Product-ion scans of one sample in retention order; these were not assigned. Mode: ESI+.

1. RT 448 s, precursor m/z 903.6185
ProductMz;RelativeIntensity
219.173;148
564.347;46
594.449;46
799.507;213
816.644;116
850.696;1000
868.701;164

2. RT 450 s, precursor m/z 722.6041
ProductMz;RelativeIntensity
367.336;1000
369.350;442
370.353;170
383.331;138
385.348;97
547.469;93
575.500;558
581.538;508
601.517;123
705.567;155

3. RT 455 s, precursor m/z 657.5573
ProductMz;RelativeIntensity
257.215;105
310.043;86
369.349;480
370.350;126
538.494;101
592.363;252
592.393;186
622.443;258
640.433;221
657.554;1000

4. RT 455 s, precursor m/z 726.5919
ProductMz;RelativeIntensity
369.350;1000
383.326;217
411.311;174
435.303;351
551.494;339
575.499;795
577.519;314
691.546;777
708.576;382
709.569;263

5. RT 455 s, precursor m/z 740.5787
ProductMz;RelativeIntensity
301.215;70
303.230;41
319.224;89
337.235;190
369.350;1000
370.353;493
371.358;299
669.554;70
687.559;93
705.575;397

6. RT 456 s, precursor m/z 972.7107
ProductMz;RelativeIntensity
575.503;72
577.510;42
643.525;28
901.721;65
919.657;72
919.731;251
937.665;53
937.732;146
954.699;30
972.710;1000

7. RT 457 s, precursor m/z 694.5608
ProductMz;RelativeIntensity
369.348;78
383.330;130
397.292;120
421.294;212
495.270;32
549.484;61
575.501;532
579.531;318
677.544;124
694.557;1000

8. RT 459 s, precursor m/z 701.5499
ProductMz;RelativeIntensity
333.206;36
369.352;272
383.329;604
683.533;41
701.545;1000

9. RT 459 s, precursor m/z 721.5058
ProductMz;RelativeIntensity
59.063;63
353.228;25
369.349;123
370.354;149
576.491;16
580.534;63
602.520;35
668.543;46
686.555;26
721.504;1000

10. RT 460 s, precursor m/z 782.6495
ProductMz;RelativeIntensity
184.073;551
227.128;215
369.350;375
397.383;557
483.364;653
491.368;179
509.382;994
575.507;169
577.514;731
747.609;1000

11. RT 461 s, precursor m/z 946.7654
ProductMz;RelativeIntensity
615.495;55
617.512;130
627.457;84
629.472;85
631.489;70
811.638;48
893.714;183
911.726;429
929.724;42
946.764;1000

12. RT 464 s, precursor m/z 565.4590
ProductMz;RelativeIntensity
165.052;196
282.279;1000
299.305;226
309.326;282
310.307;776
327.340;252
369.351;606
435.335;162
436.363;317
492.408;275

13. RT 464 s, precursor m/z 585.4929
ProductMz;RelativeIntensity
59.063;210
265.249;57
266.244;106
283.265;175
284.272;66
315.198;62
550.478;173
550.498;102
550.518;61
585.495;1000

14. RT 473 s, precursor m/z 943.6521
ProductMz;RelativeIntensity
219.174;642
564.341;131
575.501;191
576.504;306
799.509;319
890.695;317
908.705;872
925.719;125
926.713;642
943.654;1000

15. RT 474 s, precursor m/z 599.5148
ProductMz;RelativeIntensity
59.063;133
149.091;12
370.345;42
370.368;48
564.500;91
564.524;20
597.564;16
597.591;16
599.510;1000

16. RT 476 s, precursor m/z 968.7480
ProductMz;RelativeIntensity
575.499;166
577.516;24
599.502;24
601.513;33
677.469;33
695.487;23
915.707;109
933.708;133
951.706;44
968.745;1000

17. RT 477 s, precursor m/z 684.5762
ProductMz;RelativeIntensity
369.347;71
411.310;562
551.500;830
684.569;1000

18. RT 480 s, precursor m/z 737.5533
ProductMz;RelativeIntensity
333.206;76
351.215;247
352.219;138
369.208;95
369.351;807
370.355;1000
438.330;74
464.345;111
702.553;139
720.560;391

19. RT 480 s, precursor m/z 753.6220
ProductMz;RelativeIntensity
369.351;816
370.355;1000
383.363;162
384.369;365
480.340;126
577.507;109
578.522;302
693.496;195
700.554;160
718.553;229

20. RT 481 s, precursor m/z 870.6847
ProductMz;RelativeIntensity
184.072;30
573.415;46
575.500;109
597.412;109
614.468;21
810.629;19
835.628;26
853.635;22
853.665;32
870.686;1000

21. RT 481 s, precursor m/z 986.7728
ProductMz;RelativeIntensity
575.507;42
577.513;105
601.515;24
603.528;18
653.474;14
695.472;15
933.708;92
951.716;119
969.739;19
986.759;1000

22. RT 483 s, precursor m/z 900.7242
ProductMz;RelativeIntensity
277.216;45
573.481;25
585.455;25
589.477;196
609.447;24
627.458;103
847.673;55
865.685;155
883.697;524
900.722;1000

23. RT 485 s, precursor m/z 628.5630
ProductMz;RelativeIntensity
88.113;258
262.254;116
264.267;144
355.082;41
369.347;145
371.108;83
593.564;105
610.586;36
626.557;36
628.567;1000

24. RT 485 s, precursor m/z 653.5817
ProductMz;RelativeIntensity
59.061;1000
369.357;126
370.356;380
380.290;128
397.347;524
398.381;787
618.534;245
618.558;491
636.383;498
636.606;332

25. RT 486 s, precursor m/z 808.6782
ProductMz;RelativeIntensity
88.113;102
369.357;14
493.377;13
535.397;32
577.520;31
773.621;12
773.648;17
791.649;16
806.084;24
808.675;1000

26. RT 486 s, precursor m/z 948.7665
ProductMz;RelativeIntensity
369.352;77
391.280;93
603.533;81
629.476;206
631.490;119
895.736;438
913.739;450
931.698;135
931.748;112
948.779;1000

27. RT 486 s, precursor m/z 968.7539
ProductMz;RelativeIntensity
575.501;110
577.512;48
601.518;33
651.457;19
677.468;25
695.479;33
915.711;73
933.713;140
951.726;67
968.753;1000

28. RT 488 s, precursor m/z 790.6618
ProductMz;RelativeIntensity
88.113;36
184.073;42
491.371;179
493.387;174
517.384;44
519.402;25
575.504;24
601.511;139
773.624;62
790.653;1000

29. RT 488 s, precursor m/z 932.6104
ProductMz;RelativeIntensity
219.173;104
563.509;41
595.464;79
603.527;40
617.512;47
659.446;44
876.540;65
879.735;1000
897.740;304
915.714;48

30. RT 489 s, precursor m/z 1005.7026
ProductMz;RelativeIntensity
219.174;89
255.138;78
311.199;146
367.265;27
764.428;28
820.484;62
876.545;134
932.611;214
988.683;26
1005.703;1000

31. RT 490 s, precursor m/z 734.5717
ProductMz;RelativeIntensity
184.073;43
331.191;63
349.198;70
369.351;1000
383.366;77
699.543;93
717.546;141
734.568;960

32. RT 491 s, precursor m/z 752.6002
ProductMz;RelativeIntensity
369.349;177
383.366;101
437.324;19
453.318;218
479.334;311
493.383;26
577.516;444
717.582;28
735.603;37
752.605;1000

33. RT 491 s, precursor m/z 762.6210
ProductMz;RelativeIntensity
184.073;81
313.271;17
339.287;19
369.351;37
463.340;222
489.356;427
577.515;197
603.533;50
745.593;324
762.610;1000

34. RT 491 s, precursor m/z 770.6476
ProductMz;RelativeIntensity
369.352;45
411.310;120
437.324;270
577.516;1000
735.612;276

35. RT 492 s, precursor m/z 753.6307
ProductMz;RelativeIntensity
369.353;552
370.356;792
383.366;470
384.370;488
453.357;223
454.358;347
479.362;249
480.357;835
564.506;217
578.522;1000

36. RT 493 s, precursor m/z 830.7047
ProductMz;RelativeIntensity
184.072;109
650.645;316
668.649;1000
770.596;62
795.646;96
812.682;43
813.647;61
813.677;44

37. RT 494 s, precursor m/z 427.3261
ProductMz;RelativeIntensity
118.919;60
162.946;183
180.957;123
222.024;41
264.273;81
308.218;73
418.321;319
427.329;1000

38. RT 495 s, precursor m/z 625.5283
ProductMz;RelativeIntensity
59.063;144
59.081;23
257.108;11
257.121;43
625.525;1000

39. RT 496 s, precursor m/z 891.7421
ProductMz;RelativeIntensity
561.480;213
575.466;215
576.460;387
614.480;413
618.431;194
732.580;314
732.604;232
838.711;226
856.709;1000
874.724;236

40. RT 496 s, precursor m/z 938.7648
ProductMz;RelativeIntensity
149.023;128
391.282;1000
419.351;165
475.412;290
531.476;119
548.500;705
577.511;164
903.715;234
920.713;103
921.741;174

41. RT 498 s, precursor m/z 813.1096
ProductMz;RelativeIntensity
184.073;146
264.268;303
453.357;152
479.372;168
577.515;64
614.620;134
632.629;509
777.656;65
794.683;1000
795.689;65

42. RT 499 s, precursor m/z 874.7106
ProductMz;RelativeIntensity
293.210;99
547.469;273
577.444;288
601.443;44
603.459;247
629.474;341
816.698;153
839.670;73
857.682;154
874.706;1000

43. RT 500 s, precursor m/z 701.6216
ProductMz;RelativeIntensity
147.117;41
161.132;41
315.195;71
332.222;55
333.205;497
369.350;1000
370.353;148
383.368;45
683.543;59

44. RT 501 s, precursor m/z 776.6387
ProductMz;RelativeIntensity
184.073;49
369.347;32
477.355;82
503.371;209
551.501;47
577.513;55
603.532;30
716.557;20
759.609;174
776.628;1000

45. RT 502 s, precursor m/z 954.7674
ProductMz;RelativeIntensity
575.500;46
577.514;51
601.510;23
603.529;26
639.493;24
663.492;35
901.721;240
919.729;213
937.736;48
954.755;1000

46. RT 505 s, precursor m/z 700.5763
ProductMz;RelativeIntensity
297.238;53
314.211;50
332.222;257
369.351;1000
370.354;522
371.357;328
647.574;57
665.577;199
682.555;91
683.582;62

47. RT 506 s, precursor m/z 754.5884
ProductMz;RelativeIntensity
161.132;41
369.351;1000
719.544;155
736.583;44
754.595;847

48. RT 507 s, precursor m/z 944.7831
ProductMz;RelativeIntensity
575.503;273
577.514;749
601.517;176
627.462;244
629.472;143
645.470;198
653.473;182
891.703;308
909.711;1000
927.720;661

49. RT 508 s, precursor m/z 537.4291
ProductMz;RelativeIntensity
161.132;43
369.351;1000

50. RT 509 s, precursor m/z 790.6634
ProductMz;RelativeIntensity
88.113;66
184.072;44
489.356;19
491.373;70
517.386;193
551.502;55
577.515;52
755.632;22
773.625;233
790.656;1000

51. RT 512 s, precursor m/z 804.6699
ProductMz;RelativeIntensity
503.369;108
505.386;275
507.401;73
531.401;469
577.516;192
579.524;29
603.536;39
787.641;626
804.670;1000

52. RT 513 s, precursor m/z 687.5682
ProductMz;RelativeIntensity
301.216;41
319.227;194
369.351;862
669.555;57
687.571;1000

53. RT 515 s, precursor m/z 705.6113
ProductMz;RelativeIntensity
301.213;53
319.225;71
335.219;54
336.223;63
337.236;246
369.350;1000
370.355;113
688.571;69

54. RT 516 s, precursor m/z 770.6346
ProductMz;RelativeIntensity
88.113;1000
89.115;221
369.349;568
370.350;131
497.379;372
511.392;77
551.496;293
581.534;130
710.563;105
768.207;94

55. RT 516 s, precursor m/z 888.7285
ProductMz;RelativeIntensity
293.212;47
561.484;100
589.446;88
591.459;96
615.460;67
629.476;126
631.490;90
853.699;89
871.711;128
888.721;1000

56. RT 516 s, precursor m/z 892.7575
ProductMz;RelativeIntensity
491.373;41
563.498;180
575.468;102
589.480;69
601.478;78
615.497;142
733.593;162
857.716;280
875.705;67
892.749;1000

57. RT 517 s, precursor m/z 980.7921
ProductMz;RelativeIntensity
601.522;162
602.515;89
603.532;943
663.483;139
663.508;127
665.517;99
795.634;100
927.741;922
945.745;1000
963.728;271

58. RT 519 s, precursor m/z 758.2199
ProductMz;RelativeIntensity
184.073;43
221.084;28
281.051;120
299.061;24
341.018;55
355.070;47
415.037;48
429.088;74
503.106;122
758.220;1000

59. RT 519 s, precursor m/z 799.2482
ProductMz;RelativeIntensity
59.063;81
149.022;181
167.032;52
279.156;71
391.284;570
392.288;392
543.391;59
717.571;50
739.515;47
799.244;1000

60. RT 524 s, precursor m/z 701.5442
ProductMz;RelativeIntensity
277.215;10
333.203;80
369.350;100
370.354;151
371.357;120
372.361;51
383.366;10
648.560;14
666.577;44
701.545;1000

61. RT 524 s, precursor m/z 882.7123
ProductMz;RelativeIntensity
552.505;143
573.487;130
585.449;165
589.481;126
590.484;272
591.488;355
611.466;130
723.597;242
847.724;441
865.684;1000

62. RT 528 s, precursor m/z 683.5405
ProductMz;RelativeIntensity
161.131;29
243.212;25
315.198;42
367.338;33
369.350;293
370.353;72
371.362;35
665.589;44
665.659;123
683.535;1000

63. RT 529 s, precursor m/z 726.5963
ProductMz;RelativeIntensity
295.226;110
357.204;40
369.348;352
370.353;59
371.357;53
397.380;1000
677.547;159
691.601;164

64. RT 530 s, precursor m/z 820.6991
ProductMz;RelativeIntensity
369.348;22
493.385;55
519.402;61
521.415;247
547.431;153
577.515;78
603.527;91
631.568;31
803.669;138
820.695;1000

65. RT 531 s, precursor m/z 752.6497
ProductMz;RelativeIntensity
74.098;68
102.128;33
369.351;303
383.366;37
397.384;88
398.385;144
399.390;84
703.563;242
717.585;138
752.647;1000

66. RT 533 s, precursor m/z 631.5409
ProductMz;RelativeIntensity
161.132;55
263.199;59
293.211;57
367.336;60
369.350;1000
631.540;539

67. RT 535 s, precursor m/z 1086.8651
ProductMz;RelativeIntensity
293.212;102
311.222;144
369.350;711
391.286;55
661.545;37
679.540;71
679.566;182
696.588;602
1051.861;51
1086.855;1000

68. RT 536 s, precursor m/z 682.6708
ProductMz;RelativeIntensity
293.207;68
294.214;43
300.290;47
367.337;60
369.348;93
409.332;54
646.655;70
664.655;425
665.462;70
682.665;1000

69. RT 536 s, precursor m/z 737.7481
ProductMz;RelativeIntensity
88.113;360
264.267;41
369.355;24
370.353;28
383.366;73
384.370;102
632.630;205
650.645;85
702.582;26
737.746;1000

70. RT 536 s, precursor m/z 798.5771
ProductMz;RelativeIntensity
149.023;164
167.032;79
279.157;84
369.352;51
391.283;1000
408.311;45
780.549;43
781.676;52
798.585;205

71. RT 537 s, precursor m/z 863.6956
ProductMz;RelativeIntensity
261.222;54
546.458;50
549.485;53
550.490;116
571.471;51
572.475;116
574.488;97
600.505;64
810.703;62
828.712;1000

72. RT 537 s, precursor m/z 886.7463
ProductMz;RelativeIntensity
549.485;43
571.466;47
573.486;42
575.500;150
589.476;78
595.470;105
615.491;55
851.708;1000
869.708;301
886.736;849

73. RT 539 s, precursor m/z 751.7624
ProductMz;RelativeIntensity
88.114;93
102.129;413
369.353;141
370.352;104
397.383;221
398.385;264
674.546;95
702.554;87
710.380;797
751.762;1000

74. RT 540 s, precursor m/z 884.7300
ProductMz;RelativeIntensity
277.216;100
573.485;244
575.501;201
587.464;262
589.480;146
611.464;259
613.480;220
849.692;93
867.704;1000
884.723;775

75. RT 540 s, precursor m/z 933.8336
ProductMz;RelativeIntensity
493.386;197
494.389;238
533.418;222
534.420;327
603.530;375
604.536;740
615.497;297
616.499;649
880.742;336
898.753;1000

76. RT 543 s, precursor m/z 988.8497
ProductMz;RelativeIntensity
102.129;85
577.513;12
605.553;15
626.522;13
651.524;11
893.708;21
953.757;111
953.806;15
971.774;12
988.844;1000

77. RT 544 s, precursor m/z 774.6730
ProductMz;RelativeIntensity
88.113;224
184.071;37
369.349;34
397.380;48
756.559;36
757.530;11
774.664;1000

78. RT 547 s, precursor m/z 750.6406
ProductMz;RelativeIntensity
88.113;368
257.225;46
337.235;41
369.349;449
397.381;1000
701.548;82
709.377;488
715.599;83
733.605;47

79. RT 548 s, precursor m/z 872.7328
ProductMz;RelativeIntensity
561.488;82
573.447;100
575.467;78
577.515;69
599.466;117
613.478;93
615.493;89
837.694;64
855.715;1000
872.729;860

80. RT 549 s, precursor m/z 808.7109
ProductMz;RelativeIntensity
102.128;76
184.074;45
509.404;43
523.466;47
535.438;147
549.479;59
551.508;89
577.512;100
791.666;95
808.700;1000

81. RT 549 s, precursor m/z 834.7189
ProductMz;RelativeIntensity
277.216;64
523.471;183
535.434;96
549.487;100
561.449;414
563.464;77
577.515;114
589.478;307
817.683;926
834.712;1000

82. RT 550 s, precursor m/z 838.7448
ProductMz;RelativeIntensity
521.454;100
523.471;322
547.468;459
549.484;293
551.496;455
565.483;108
575.505;112
577.520;102
803.709;176
838.735;1000

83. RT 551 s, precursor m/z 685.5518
ProductMz;RelativeIntensity
317.211;428
368.336;49
369.350;1000
370.352;241
371.357;244
372.361;105
412.355;50
650.585;183
667.597;47
685.548;922

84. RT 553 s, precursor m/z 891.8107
ProductMz;RelativeIntensity
573.482;53
574.488;98
575.501;47
576.503;76
577.516;48
578.520;91
599.500;70
600.504;165
838.729;59
856.742;1000

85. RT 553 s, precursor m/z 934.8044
ProductMz;RelativeIntensity
575.500;82
605.547;220
615.495;197
617.510;139
661.480;74
775.639;51
881.755;67
899.763;267
917.719;206
934.799;1000

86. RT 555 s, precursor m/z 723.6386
ProductMz;RelativeIntensity
59.063;115
369.351;70
370.353;127
371.359;33
372.359;16
578.516;15
706.553;12
706.577;13
711.571;15
723.633;1000

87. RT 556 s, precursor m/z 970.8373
ProductMz;RelativeIntensity
102.129;103
577.516;28
665.509;10
845.557;12
935.726;15
935.775;22
953.724;10
953.754;12
953.826;10
970.834;1000

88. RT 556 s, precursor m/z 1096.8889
ProductMz;RelativeIntensity
303.231;76
367.336;84
369.351;1000
391.284;89
671.573;525
706.611;441
1096.878;370

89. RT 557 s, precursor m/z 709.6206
ProductMz;RelativeIntensity
304.234;68
305.239;49
367.334;58
369.350;453
370.352;1000
371.357;831
372.360;393
396.371;70
674.582;556
709.618;358

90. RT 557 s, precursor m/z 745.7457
ProductMz;RelativeIntensity
88.113;818
745.737;1000

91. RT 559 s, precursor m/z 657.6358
ProductMz;RelativeIntensity
359.352;58
368.344;88
370.354;89
371.352;57
371.377;59
384.339;75
385.354;45
439.371;48
639.619;1000
640.558;359

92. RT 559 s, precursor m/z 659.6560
ProductMz;RelativeIntensity
360.355;68
361.353;84
641.629;1000

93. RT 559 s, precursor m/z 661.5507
ProductMz;RelativeIntensity
135.116;51
161.130;44
264.265;145
275.202;48
293.211;285
367.328;43
369.349;1000
383.368;162
643.646;137
661.555;540

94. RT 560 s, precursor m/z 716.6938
ProductMz;RelativeIntensity
59.063;208
317.214;39
319.230;23
361.355;21
369.346;71
383.364;71
642.636;89
699.557;61
699.581;37
716.690;1000

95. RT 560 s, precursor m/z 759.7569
ProductMz;RelativeIntensity
102.128;1000
184.073;703
185.076;109
369.349;48
699.543;49
742.422;73
757.108;70
759.755;691

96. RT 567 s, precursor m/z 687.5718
ProductMz;RelativeIntensity
301.215;44
319.225;267
369.350;848
687.562;1000

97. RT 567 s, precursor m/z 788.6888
ProductMz;RelativeIntensity
102.128;137
184.072;44
489.392;44
491.406;121
493.424;27
515.407;24
599.500;34
601.509;45
771.644;35
788.678;1000

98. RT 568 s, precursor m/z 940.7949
ProductMz;RelativeIntensity
577.515;202
579.522;50
601.517;50
603.530;367
623.500;157
643.526;56
649.517;81
905.754;1000
923.758;296
940.789;821

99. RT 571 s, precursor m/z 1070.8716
ProductMz;RelativeIntensity
277.215;79
295.226;435
369.352;619
663.569;1000
680.595;119
1070.870;278

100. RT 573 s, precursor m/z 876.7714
ProductMz;RelativeIntensity
369.351;112
563.499;135
565.515;239
575.483;131
577.483;162
589.480;292
603.496;345
617.511;127
841.729;106
859.735;1000

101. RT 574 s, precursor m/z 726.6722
ProductMz;RelativeIntensity
88.113;1000
383.365;86
397.380;195
398.385;363
399.391;336
453.394;83
481.425;156
495.438;81
509.456;184
709.541;83

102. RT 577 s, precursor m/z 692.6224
ProductMz;RelativeIntensity
203.109;74
369.355;139
371.361;79
397.381;1000
398.378;65
411.358;76
473.396;119
529.462;184
675.605;210
692.620;672

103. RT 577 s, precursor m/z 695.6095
ProductMz;RelativeIntensity
277.214;152
278.219;94
295.226;352
296.230;225
383.366;730
384.369;1000
580.537;334
678.586;941
695.610;142

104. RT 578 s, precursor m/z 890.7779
ProductMz;RelativeIntensity
575.500;174
577.515;368
589.476;106
591.495;522
593.510;97
603.531;55
617.510;672
855.735;85
873.749;614
890.774;1000

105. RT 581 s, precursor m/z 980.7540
ProductMz;RelativeIntensity
291.231;84
655.489;111
963.724;1000
980.756;317

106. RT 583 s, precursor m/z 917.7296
ProductMz;RelativeIntensity
601.516;84
602.519;168
604.534;106
606.549;183
615.495;107
616.498;209
617.512;182
618.513;373
882.756;197
900.767;1000

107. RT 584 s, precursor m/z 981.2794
ProductMz;RelativeIntensity
291.233;156
369.342;57
503.111;64
577.507;74
655.488;176
656.506;57
963.720;456
963.754;157
964.726;787
981.278;1000

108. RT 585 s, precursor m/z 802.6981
ProductMz;RelativeIntensity
88.113;73
184.070;65
219.175;29
264.265;38
520.508;115
529.422;33
577.512;49
740.551;28
784.584;96
802.695;1000

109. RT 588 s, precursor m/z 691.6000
ProductMz;RelativeIntensity
161.132;49
277.217;134
295.226;244
323.257;91
369.351;265
370.354;67
397.382;1000
691.596;935

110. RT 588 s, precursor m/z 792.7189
ProductMz;RelativeIntensity
102.128;163
493.421;254
495.441;232
519.439;132
521.454;1000
547.469;680
549.485;122
575.498;163
603.532;79
775.672;46

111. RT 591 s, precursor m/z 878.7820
ProductMz;RelativeIntensity
369.351;49
493.389;35
563.518;35
565.518;240
577.500;101
591.498;151
605.510;114
843.747;68
861.740;41
878.773;1000

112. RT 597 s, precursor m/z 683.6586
ProductMz;RelativeIntensity
297.241;46
367.334;204
368.338;363
369.351;715
370.354;1000
385.344;113
386.350;196
648.581;54
666.585;117

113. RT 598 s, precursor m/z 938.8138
ProductMz;RelativeIntensity
88.113;101
575.500;18
577.513;33
579.536;10
605.538;10
618.632;11
903.747;15
921.686;10
921.738;20
938.806;1000

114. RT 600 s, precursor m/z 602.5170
ProductMz;RelativeIntensity
88.113;570
212.120;51
483.378;205
585.354;28
602.522;1000

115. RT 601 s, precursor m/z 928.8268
ProductMz;RelativeIntensity
102.129;221
577.520;19
623.509;20
849.536;33
879.721;15
893.643;43
911.725;117
925.860;20
926.745;28
928.821;1000

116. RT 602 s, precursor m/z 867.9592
ProductMz;RelativeIntensity
523.469;1000
547.486;292
549.489;409
552.495;267
577.499;246
579.534;287
580.530;500
595.475;360
608.562;224
612.882;211

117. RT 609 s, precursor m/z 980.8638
ProductMz;RelativeIntensity
102.128;605
291.231;99
369.350;46
655.488;156
963.722;1000
963.809;47

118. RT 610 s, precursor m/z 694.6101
ProductMz;RelativeIntensity
191.180;53
407.261;88
417.339;68
457.369;147
471.383;54
485.393;66
579.533;858
677.574;165
677.596;111
694.611;1000

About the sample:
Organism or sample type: Rattus norvegicus
Study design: Plasma metabolomics of high and low capacity running rats fed ad libitum or calorie restricted (40%) for one year. Animals were sampled fed or fasted. The aim is to link caloric restriction effects to intrinsic oxidative capacity.
Sample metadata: treatment: ad libitum feeding; time: 52 weeks of diet; feeding state: Fed; method: reversed phase LC-QTOF; material: plasma; genotype: high capacity runner
Data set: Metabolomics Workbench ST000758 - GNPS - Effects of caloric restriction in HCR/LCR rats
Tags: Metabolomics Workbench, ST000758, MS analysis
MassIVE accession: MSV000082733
